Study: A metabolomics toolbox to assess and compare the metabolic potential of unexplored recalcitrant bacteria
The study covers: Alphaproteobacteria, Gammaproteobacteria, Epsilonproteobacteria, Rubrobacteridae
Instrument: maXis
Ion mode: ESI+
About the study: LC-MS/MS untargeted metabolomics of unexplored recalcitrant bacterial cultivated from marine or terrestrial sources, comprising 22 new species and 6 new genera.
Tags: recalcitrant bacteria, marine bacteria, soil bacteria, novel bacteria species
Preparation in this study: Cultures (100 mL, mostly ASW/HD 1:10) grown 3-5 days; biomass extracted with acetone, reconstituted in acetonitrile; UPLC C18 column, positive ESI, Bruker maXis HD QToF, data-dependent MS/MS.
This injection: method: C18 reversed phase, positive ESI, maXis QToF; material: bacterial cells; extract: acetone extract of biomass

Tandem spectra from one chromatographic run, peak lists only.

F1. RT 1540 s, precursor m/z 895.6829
895.6826(100)

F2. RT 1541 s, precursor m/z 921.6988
921.6982(100)
639.4423(1)
711.4647(1)

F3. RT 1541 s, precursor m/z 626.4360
626.4355(100)
591.4158(1)

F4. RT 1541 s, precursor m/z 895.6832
895.6827(100)

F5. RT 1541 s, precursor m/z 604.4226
604.4225(100)

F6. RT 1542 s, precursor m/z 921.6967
921.6976(100)
639.4420(1)

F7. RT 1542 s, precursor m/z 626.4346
626.4346(100)

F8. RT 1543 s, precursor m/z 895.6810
895.6812(100)
226.9517(2)

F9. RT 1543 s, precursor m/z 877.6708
877.6702(100)

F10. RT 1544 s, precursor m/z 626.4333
626.4343(100)
309.2785(1)

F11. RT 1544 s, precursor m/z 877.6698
877.6719(100)
626.9348(1)
626.4336(1)

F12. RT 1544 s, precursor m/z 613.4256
613.4280(100)
309.2786(1)

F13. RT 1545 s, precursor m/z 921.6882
921.6985(100)
711.4673(1)

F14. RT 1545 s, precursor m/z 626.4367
626.4357(100)
309.2787(1)

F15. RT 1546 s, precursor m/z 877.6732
877.6718(100)
626.4348(1)

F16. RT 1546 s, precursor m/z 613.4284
613.4275(100)
309.2777(2)

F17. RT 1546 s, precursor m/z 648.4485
648.4485(100)
613.4281(4)
613.9299(3)
309.2787(2)
614.4325(1)
582.4063(1)
582.9146(1)

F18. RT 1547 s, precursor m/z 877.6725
877.6716(100)
626.4368(1)

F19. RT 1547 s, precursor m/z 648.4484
648.4479(100)
613.4263(2)
613.9308(1)
309.2782(1)

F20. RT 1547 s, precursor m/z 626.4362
626.4349(100)

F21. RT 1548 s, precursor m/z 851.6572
851.6564(100)
648.4487(7)
648.9503(6)
226.9518(6)
265.9620(5)
626.9391(3)
626.4337(3)
90.9762(3)
362.9255(2)
129.9880(1)
649.4526(1)
627.4400(1)

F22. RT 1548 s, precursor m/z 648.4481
648.4480(100)
309.2788(2)
613.4261(1)
310.2821(1)

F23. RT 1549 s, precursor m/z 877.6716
877.6721(100)
648.4490(1)

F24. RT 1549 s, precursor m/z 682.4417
648.4482(100)
648.9495(76)
649.4510(30)
649.9528(11)
613.4272(6)
613.9271(5)

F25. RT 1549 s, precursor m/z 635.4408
635.4404(100)
226.9511(2)
309.2790(2)

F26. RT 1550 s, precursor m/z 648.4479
648.4484(100)
309.2789(2)

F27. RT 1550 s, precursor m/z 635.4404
635.4404(100)
226.9524(1)
309.2797(1)

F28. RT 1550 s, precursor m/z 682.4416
648.4478(100)
648.9496(74)
649.4515(34)
649.9529(11)

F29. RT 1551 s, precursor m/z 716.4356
648.4482(100)
648.9497(82)
649.4514(34)
649.9532(10)

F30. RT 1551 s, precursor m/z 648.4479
648.4481(100)
309.2787(2)
310.2822(1)

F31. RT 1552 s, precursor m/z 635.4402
635.4405(100)
309.2787(2)
226.9505(1)
283.2640(1)

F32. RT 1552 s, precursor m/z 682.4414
648.4488(100)
648.9501(71)
649.4517(30)
649.9532(10)

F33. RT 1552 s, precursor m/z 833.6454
833.6449(100)
648.4472(7)
831.6149(4)
648.9478(2)
265.9613(1)

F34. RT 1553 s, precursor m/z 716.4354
648.4483(100)
648.9494(76)
649.4515(32)
649.9533(9)

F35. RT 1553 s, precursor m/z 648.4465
648.4486(100)
309.2788(2)
310.2823(1)

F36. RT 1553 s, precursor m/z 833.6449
833.6462(100)
648.4483(5)
831.6141(3)
648.9510(2)
265.9621(1)

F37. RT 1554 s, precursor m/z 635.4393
635.4412(100)
309.2785(1)
226.9515(1)
283.2647(1)
90.9767(1)

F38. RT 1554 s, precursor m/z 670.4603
670.4613(100)
635.4410(12)
635.9418(9)
636.4437(3)
309.2789(2)
636.9456(2)
604.9229(1)
604.4249(1)
265.9636(1)

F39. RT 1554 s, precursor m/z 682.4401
648.4477(100)
648.9490(76)
649.4507(30)
649.9525(9)

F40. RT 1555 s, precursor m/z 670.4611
670.4614(100)
635.4398(6)
635.9427(5)
309.2791(3)
636.4443(2)
636.9456(1)
310.2820(1)
265.9618(1)

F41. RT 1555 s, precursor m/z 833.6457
833.6464(100)
831.6163(2)
648.4496(2)
648.9507(1)
265.9626(1)

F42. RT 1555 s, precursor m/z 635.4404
635.4410(100)
226.9508(2)
309.2793(1)
90.9766(1)
283.2621(1)
633.4531(1)

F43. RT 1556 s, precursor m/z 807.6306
807.6304(100)
670.4612(46)
670.9637(31)
671.4648(14)
635.4384(10)
635.9432(8)
649.4515(5)
671.9645(5)
648.4509(3)
636.4437(3)
226.9503(2)
648.9513(2)

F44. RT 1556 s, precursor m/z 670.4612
670.4617(100)
309.2793(3)
635.4419(1)
635.9434(1)
310.2819(1)

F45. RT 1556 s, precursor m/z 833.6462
833.6464(100)
831.6125(2)
648.4479(1)
670.4623(1)
670.9622(1)

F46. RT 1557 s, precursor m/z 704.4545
670.4613(100)
670.9630(82)
671.4647(31)
671.9658(11)
648.9508(5)
635.4410(4)
648.4482(4)
635.9404(4)

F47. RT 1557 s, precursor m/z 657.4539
657.4532(100)
626.4344(3)
309.2773(2)
626.9365(2)
622.4302(1)
283.2635(1)

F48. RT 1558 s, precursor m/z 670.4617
670.4611(100)
309.2787(3)
310.2814(1)

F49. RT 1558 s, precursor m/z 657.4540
657.4536(100)
309.2791(2)
626.4363(2)
283.2631(1)

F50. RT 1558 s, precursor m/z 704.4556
670.4611(100)
670.9631(75)
671.4644(31)
671.9664(11)

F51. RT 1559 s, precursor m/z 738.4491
670.4619(100)
670.9637(84)
671.4653(33)
671.9666(10)
672.4686(3)
